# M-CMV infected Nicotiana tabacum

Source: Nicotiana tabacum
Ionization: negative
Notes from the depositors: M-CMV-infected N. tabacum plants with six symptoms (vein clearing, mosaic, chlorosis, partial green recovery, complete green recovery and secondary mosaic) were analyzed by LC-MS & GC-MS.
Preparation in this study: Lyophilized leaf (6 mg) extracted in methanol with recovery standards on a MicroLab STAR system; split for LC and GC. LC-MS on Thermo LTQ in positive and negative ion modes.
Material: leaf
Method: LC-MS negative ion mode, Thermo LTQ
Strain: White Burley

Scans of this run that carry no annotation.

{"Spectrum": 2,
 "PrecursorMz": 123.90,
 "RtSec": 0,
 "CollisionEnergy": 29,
 "moz": [123.89,104.97,79.74,79.11,61.82],
 "i": [0.23,0.06,0.66,0.08,1.00]}

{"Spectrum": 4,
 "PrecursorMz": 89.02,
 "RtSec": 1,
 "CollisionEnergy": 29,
 "moz": [88.76,58.90],
 "i": [1.00,0.01]}

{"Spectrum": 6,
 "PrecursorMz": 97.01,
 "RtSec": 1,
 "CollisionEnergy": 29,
 "moz": [96.74,52.69],
 "i": [1.00,0.04]}

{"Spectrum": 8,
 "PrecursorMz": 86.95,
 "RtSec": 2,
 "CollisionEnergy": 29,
 "moz": [86.84,85.88],
 "i": [1.00,0.10]}

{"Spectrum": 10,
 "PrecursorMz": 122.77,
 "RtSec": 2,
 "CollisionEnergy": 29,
 "moz": [122.77,107.77,104.69,95.01,93.93,92.89,77.92,59.81,58.77],
 "i": [1.00,0.03,0.04,0.02,0.02,0.03,0.02,0.05,0.08]}

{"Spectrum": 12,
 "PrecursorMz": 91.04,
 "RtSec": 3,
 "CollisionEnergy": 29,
 "moz": [90.74,88.87,88.04,72.96,71.93,70.99],
 "i": [1.00,0.01,0.01,0.01,0.01,0.01]}

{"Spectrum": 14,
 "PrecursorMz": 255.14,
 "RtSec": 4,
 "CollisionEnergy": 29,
 "moz": [255.18,241.34,239.01,238.29,237.06,236.01,234.39,232.28,229.08,228.44,227.19,211.94,211.13,209.31,193.01,192.13,180.97,179.00,171.76,125.31,101.56],
 "i": [1.00,0.11,0.08,0.04,0.41,0.27,0.08,0.03,0.02,0.07,0.02,0.09,0.24,0.02,0.06,0.20,0.04,0.06,0.01,0.05,0.02]}

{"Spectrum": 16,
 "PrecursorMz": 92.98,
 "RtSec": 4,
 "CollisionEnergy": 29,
 "moz": [92.74,91.84],
 "i": [1.00,0.10]}

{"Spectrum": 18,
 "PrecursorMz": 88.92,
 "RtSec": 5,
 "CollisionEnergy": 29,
 "moz": [88.83,71.08],
 "i": [1.00,0.01]}

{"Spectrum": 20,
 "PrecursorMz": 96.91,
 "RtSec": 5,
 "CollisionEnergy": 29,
 "moz": [96.71,63.91,52.71],
 "i": [1.00,0.01,0.05]}

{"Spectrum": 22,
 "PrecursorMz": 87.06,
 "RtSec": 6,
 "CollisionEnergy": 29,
 "moz": [86.69,85.74],
 "i": [1.00,0.03]}

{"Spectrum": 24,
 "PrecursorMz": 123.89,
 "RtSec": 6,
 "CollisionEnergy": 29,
 "moz": [123.87,105.80,104.86,103.94,91.82,79.54,61.79],
 "i": [0.29,0.02,0.03,0.02,0.02,0.78,1.00]}

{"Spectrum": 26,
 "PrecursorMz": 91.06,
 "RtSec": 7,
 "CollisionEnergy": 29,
 "moz": [90.73,89.73],
 "i": [1.00,0.12]}

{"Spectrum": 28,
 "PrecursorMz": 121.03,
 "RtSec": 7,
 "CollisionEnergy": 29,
 "moz": [120.74,102.85,100.99,93.86,92.90,91.80],
 "i": [1.00,0.05,0.02,0.01,0.09,0.02]}

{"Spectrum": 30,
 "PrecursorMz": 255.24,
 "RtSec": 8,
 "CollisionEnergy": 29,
 "moz": [255.30,245.41,242.13,239.00,238.20,236.88,235.91,232.46,230.60,227.21,212.69,212.00,211.12,210.41,198.12,196.87,195.17,193.13,181.07,154.99,142.76,137.07,82.98],
 "i": [1.00,0.13,0.07,0.05,0.09,0.56,0.03,0.06,0.14,0.13,0.02,0.05,0.19,0.07,0.04,0.08,0.05,0.12,0.05,0.05,0.05,0.04,0.03]}

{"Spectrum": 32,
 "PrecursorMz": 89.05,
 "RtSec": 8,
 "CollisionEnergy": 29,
 "moz": [88.79,87.88],
 "i": [1.00,0.06]}

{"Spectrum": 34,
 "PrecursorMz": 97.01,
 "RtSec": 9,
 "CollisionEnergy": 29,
 "moz": [96.62,52.67],
 "i": [1.00,0.03]}

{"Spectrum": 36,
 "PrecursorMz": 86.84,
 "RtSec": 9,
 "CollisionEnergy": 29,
 "moz": [86.76,85.76],
 "i": [1.00,0.10]}

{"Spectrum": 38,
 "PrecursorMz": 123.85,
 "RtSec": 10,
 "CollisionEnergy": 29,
 "moz": [123.85,104.79,103.83,79.61,78.96,61.61],
 "i": [0.26,0.06,0.02,0.58,0.11,1.00]}

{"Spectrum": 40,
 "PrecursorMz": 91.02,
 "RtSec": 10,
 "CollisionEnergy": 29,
 "moz": [90.81,88.71,61.05],
 "i": [1.00,0.01,0.01]}

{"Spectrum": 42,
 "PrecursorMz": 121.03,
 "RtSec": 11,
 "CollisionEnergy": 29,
 "moz": [120.85,102.77,100.76,92.89,91.82,76.90],
 "i": [1.00,0.03,0.01,0.10,0.02,0.01]}

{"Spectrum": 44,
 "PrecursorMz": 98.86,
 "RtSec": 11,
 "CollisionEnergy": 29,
 "moz": [98.68,54.59],
 "i": [1.00,0.06]}

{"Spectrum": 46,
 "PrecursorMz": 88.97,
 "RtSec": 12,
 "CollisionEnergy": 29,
 "moz": [88.69,87.73],
 "i": [1.00,0.07]}

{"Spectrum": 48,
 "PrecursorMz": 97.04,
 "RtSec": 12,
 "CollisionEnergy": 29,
 "moz": [96.72,52.62],
 "i": [1.00,0.03]}

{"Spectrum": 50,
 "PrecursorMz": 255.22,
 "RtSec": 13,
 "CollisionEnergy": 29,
 "moz": [255.21,239.05,237.64,236.91,235.92,230.85,228.13,226.05,211.82,210.98,210.12,209.33,196.02,194.89,194.10,170.15,156.69,142.89,98.73],
 "i": [1.00,0.04,0.08,0.21,0.02,0.03,0.10,0.09,0.05,0.07,0.02,0.10,0.01,0.03,0.02,0.06,0.05,0.03,0.03]}

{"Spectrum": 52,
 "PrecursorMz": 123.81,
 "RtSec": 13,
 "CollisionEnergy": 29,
 "moz": [123.79,104.69,79.48,61.67],
 "i": [0.27,0.07,0.74,1.00]}

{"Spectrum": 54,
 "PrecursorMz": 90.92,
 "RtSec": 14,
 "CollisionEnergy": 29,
 "moz": [90.89,89.73],
 "i": [1.00,0.15]}

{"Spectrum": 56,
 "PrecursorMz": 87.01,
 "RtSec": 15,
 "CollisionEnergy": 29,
 "moz": [86.78,85.87],
 "i": [1.00,0.08]}

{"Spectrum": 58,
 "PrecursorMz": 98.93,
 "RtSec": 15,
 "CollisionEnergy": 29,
 "moz": [98.71,54.61],
 "i": [1.00,0.04]}

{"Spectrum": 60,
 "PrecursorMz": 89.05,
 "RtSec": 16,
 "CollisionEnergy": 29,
 "moz": [88.78,58.97],
 "i": [1.00,0.01]}

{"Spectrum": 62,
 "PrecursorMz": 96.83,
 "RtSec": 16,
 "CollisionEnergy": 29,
 "moz": [96.69,52.76],
 "i": [1.00,0.03]}

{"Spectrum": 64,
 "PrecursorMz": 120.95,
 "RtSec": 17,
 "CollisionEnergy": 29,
 "moz": [120.90,102.82,100.87,92.86,92.13,77.01,60.71],
 "i": [1.00,0.04,0.01,0.11,0.02,0.01,0.01]}

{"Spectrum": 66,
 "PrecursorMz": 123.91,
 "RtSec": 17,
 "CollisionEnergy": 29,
 "moz": [123.85,104.93,91.73,79.81,79.10,61.77,59.86],
 "i": [0.24,0.06,0.03,0.68,0.15,1.00,0.04]}

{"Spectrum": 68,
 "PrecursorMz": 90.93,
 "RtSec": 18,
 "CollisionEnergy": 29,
 "moz": [90.88,88.81],
 "i": [1.00,0.02]}

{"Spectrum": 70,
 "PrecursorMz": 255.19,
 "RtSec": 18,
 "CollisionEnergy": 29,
 "moz": [255.38,244.91,238.23,236.98,235.80,230.01,229.03,227.31,226.13,222.20,210.92,209.88,195.13,192.18,181.27,161.96,140.98,90.78,86.95],
 "i": [1.00,0.20,0.11,0.77,0.13,0.08,0.07,0.13,0.08,0.05,0.17,0.03,0.02,0.02,0.04,0.10,0.06,0.04,0.04]}

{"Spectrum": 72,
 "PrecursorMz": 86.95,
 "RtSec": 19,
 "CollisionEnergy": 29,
 "moz": [86.74,86.03],
 "i": [1.00,0.10]}

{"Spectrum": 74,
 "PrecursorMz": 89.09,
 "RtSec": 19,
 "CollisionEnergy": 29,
 "moz": [88.78,87.76],
 "i": [1.00,0.05]}

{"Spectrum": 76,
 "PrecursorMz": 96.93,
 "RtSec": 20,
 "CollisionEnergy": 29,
 "moz": [96.65,52.70],
 "i": [1.00,0.03]}

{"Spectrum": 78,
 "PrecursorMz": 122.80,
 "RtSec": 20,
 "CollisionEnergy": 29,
 "moz": [122.96,104.97,78.72,59.82],
 "i": [1.00,0.08,0.03,0.06]}

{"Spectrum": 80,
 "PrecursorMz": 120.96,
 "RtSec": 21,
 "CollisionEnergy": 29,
 "moz": [120.78,102.80,100.68,92.84,91.76,88.96,77.88,76.87,60.80],
 "i": [1.00,0.05,0.02,0.10,0.02,0.01,0.01,0.01,0.01]}
